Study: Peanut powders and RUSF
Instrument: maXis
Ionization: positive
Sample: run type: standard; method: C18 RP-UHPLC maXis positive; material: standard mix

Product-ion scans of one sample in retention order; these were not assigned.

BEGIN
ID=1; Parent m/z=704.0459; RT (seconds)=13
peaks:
90.977,"3"
158.963,"22"
226.951,"100"
227.954,"4"
288.918,"3"
294.939,"7"
362.926,"23"
430.913,"8"
566.892,"1"
644.009,"6"
END

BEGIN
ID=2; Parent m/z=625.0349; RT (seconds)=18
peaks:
331.955,"1"
393.972,"2"
413.976,"1"
415.974,"1"
455.987,"2"
475.994,"3"
477.990,"4"
540.006,"11"
541.006,"1"
558.017,"3"
622.029,"100"
623.032,"17"
END

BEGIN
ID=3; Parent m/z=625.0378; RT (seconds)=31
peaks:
331.954,"1"
393.970,"2"
413.976,"2"
415.973,"1"
455.989,"2"
475.992,"3"
477.990,"4"
540.006,"12"
541.007,"1"
558.016,"4"
622.029,"100"
623.032,"19"
END

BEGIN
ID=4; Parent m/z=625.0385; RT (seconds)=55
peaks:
331.952,"2"
351.960,"1"
393.969,"2"
413.977,"2"
415.971,"1"
455.988,"2"
475.992,"3"
477.989,"5"
540.006,"12"
541.008,"1"
558.015,"3"
622.029,"100"
623.032,"19"
END

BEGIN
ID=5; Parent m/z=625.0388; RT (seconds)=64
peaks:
331.954,"1"
351.958,"1"
393.970,"3"
413.976,"2"
415.974,"1"
455.987,"2"
475.995,"3"
477.990,"4"
540.006,"12"
541.009,"2"
558.017,"4"
622.028,"100"
623.031,"18"
END

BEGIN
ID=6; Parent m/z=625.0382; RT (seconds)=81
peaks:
289.944,"1"
331.952,"1"
351.960,"1"
393.970,"3"
413.978,"2"
415.971,"1"
455.989,"2"
475.993,"3"
477.990,"4"
540.007,"12"
541.009,"2"
558.016,"4"
622.029,"100"
623.031,"18"
END

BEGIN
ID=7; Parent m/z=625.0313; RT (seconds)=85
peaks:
331.954,"1"
393.971,"3"
413.979,"2"
415.970,"2"
455.986,"2"
475.995,"2"
477.989,"4"
540.006,"11"
541.008,"2"
558.018,"4"
622.029,"100"
623.031,"18"
END

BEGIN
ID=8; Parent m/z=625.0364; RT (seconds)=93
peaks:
331.955,"2"
351.959,"1"
393.970,"2"
413.976,"2"
415.971,"2"
455.986,"2"
475.994,"3"
477.988,"4"
540.005,"11"
541.011,"2"
558.016,"4"
622.029,"100"
623.031,"18"
END

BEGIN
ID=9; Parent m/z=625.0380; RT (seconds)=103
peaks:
331.953,"1"
393.970,"2"
413.977,"2"
415.973,"1"
455.988,"2"
475.993,"3"
477.988,"4"
540.005,"12"
558.014,"4"
622.029,"100"
623.031,"18"
END

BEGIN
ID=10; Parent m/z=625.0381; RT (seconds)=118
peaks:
289.943,"1"
331.955,"2"
351.959,"1"
393.971,"3"
413.976,"1"
415.971,"2"
455.986,"2"
475.993,"3"
477.989,"5"
540.006,"13"
541.011,"2"
558.016,"4"
622.029,"100"
623.032,"19"
END

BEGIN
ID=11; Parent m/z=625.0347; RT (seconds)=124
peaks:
331.953,"2"
351.960,"1"
393.971,"2"
413.979,"2"
415.973,"2"
455.989,"2"
475.995,"3"
477.990,"4"
540.007,"12"
541.008,"2"
558.018,"4"
622.029,"100"
623.032,"17"
END

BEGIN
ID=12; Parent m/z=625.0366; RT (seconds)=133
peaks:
331.954,"1"
393.971,"3"
413.976,"1"
415.971,"2"
455.986,"2"
475.994,"3"
477.989,"5"
540.007,"11"
541.006,"2"
558.017,"4"
622.029,"100"
623.031,"18"
END

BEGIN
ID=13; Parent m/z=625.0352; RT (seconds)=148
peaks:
289.945,"1"
331.954,"2"
393.969,"2"
413.976,"2"
415.971,"2"
455.987,"2"
475.993,"3"
477.990,"4"
540.006,"12"
541.010,"2"
558.017,"3"
622.029,"100"
623.031,"18"
END

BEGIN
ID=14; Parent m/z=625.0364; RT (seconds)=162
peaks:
331.953,"1"
393.971,"3"
413.976,"1"
415.972,"2"
455.988,"2"
475.994,"3"
477.989,"4"
540.006,"11"
541.010,"1"
558.015,"3"
622.029,"100"
623.031,"17"
END

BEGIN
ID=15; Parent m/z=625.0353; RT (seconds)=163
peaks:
331.956,"1"
393.971,"3"
413.976,"1"
415.971,"2"
455.986,"2"
475.995,"2"
477.988,"4"
540.007,"12"
541.009,"2"
558.016,"3"
622.029,"100"
623.033,"17"
END

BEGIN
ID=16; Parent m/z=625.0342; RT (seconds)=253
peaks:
331.954,"1"
351.961,"1"
393.971,"2"
413.978,"2"
415.974,"1"
455.986,"2"
475.994,"2"
477.988,"4"
540.006,"12"
541.009,"2"
558.017,"4"
622.029,"100"
623.032,"17"
END

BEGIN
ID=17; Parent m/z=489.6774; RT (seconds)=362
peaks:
268.096,"50"
269.100,"12"
305.081,"14"
314.086,"26"
319.096,"35"
328.101,"55"
329.104,"6"
333.112,"96"
334.114,"11"
342.117,"100"
343.119,"11"
370.098,"8"
388.106,"9"
489.678,"9"
END

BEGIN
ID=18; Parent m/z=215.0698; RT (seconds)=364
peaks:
84.960,"8"
84.995,"11"
131.932,"8"
184.112,"100"
185.117,"7"
212.107,"71"
213.111,"19"
END

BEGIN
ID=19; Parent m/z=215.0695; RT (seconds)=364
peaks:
84.958,"15"
84.994,"14"
184.111,"100"
185.113,"10"
212.106,"70"
213.109,"11"
END

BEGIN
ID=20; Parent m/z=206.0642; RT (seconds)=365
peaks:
84.960,"25"
184.111,"100"
185.113,"11"
END

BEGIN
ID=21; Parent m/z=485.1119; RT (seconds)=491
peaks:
128.951,"7"
219.112,"11"
245.118,"5"
260.150,"6"
485.112,"100"
END

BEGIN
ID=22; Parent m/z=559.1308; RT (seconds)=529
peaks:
80.948,"6"
128.951,"5"
301.209,"15"
311.296,"5"
357.065,"4"
559.129,"100"
END

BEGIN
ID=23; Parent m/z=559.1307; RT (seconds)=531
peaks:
128.949,"2"
223.065,"2"
226.956,"3"
301.213,"2"
559.131,"100"
END

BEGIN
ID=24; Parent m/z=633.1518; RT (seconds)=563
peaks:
90.975,"3"
128.954,"3"
283.262,"4"
294.860,"5"
311.295,"5"
633.150,"100"
END

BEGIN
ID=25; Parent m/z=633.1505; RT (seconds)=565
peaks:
223.064,"2"
224.069,"2"
301.066,"2"
311.296,"1"
355.069,"3"
357.066,"2"
633.149,"100"
END

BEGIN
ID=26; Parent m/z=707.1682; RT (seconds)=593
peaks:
107.965,"2"
184.072,"100"
184.890,"2"
185.075,"5"
226.950,"2"
342.781,"2"
707.167,"66"
END

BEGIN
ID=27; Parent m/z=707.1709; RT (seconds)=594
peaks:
86.095,"2"
90.976,"2"
124.998,"2"
184.073,"86"
184.884,"3"
185.075,"6"
200.951,"2"
225.064,"2"
226.955,"2"
356.067,"2"
357.064,"2"
704.379,"2"
705.489,"2"
707.168,"100"
END

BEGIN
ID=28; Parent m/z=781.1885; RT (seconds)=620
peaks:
184.074,"6"
200.954,"3"
216.924,"11"
357.071,"3"
779.473,"3"
779.527,"5"
781.188,"100"
END

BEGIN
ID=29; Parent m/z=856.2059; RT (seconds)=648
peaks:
216.924,"24"
226.951,"37"
311.150,"9"
352.892,"10"
357.072,"11"
856.208,"100"
END

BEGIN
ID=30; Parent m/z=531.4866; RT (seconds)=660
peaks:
90.976,"7"
158.964,"18"
200.949,"5"
226.949,"7"
529.349,"2"
529.407,"4"
531.485,"100"
END
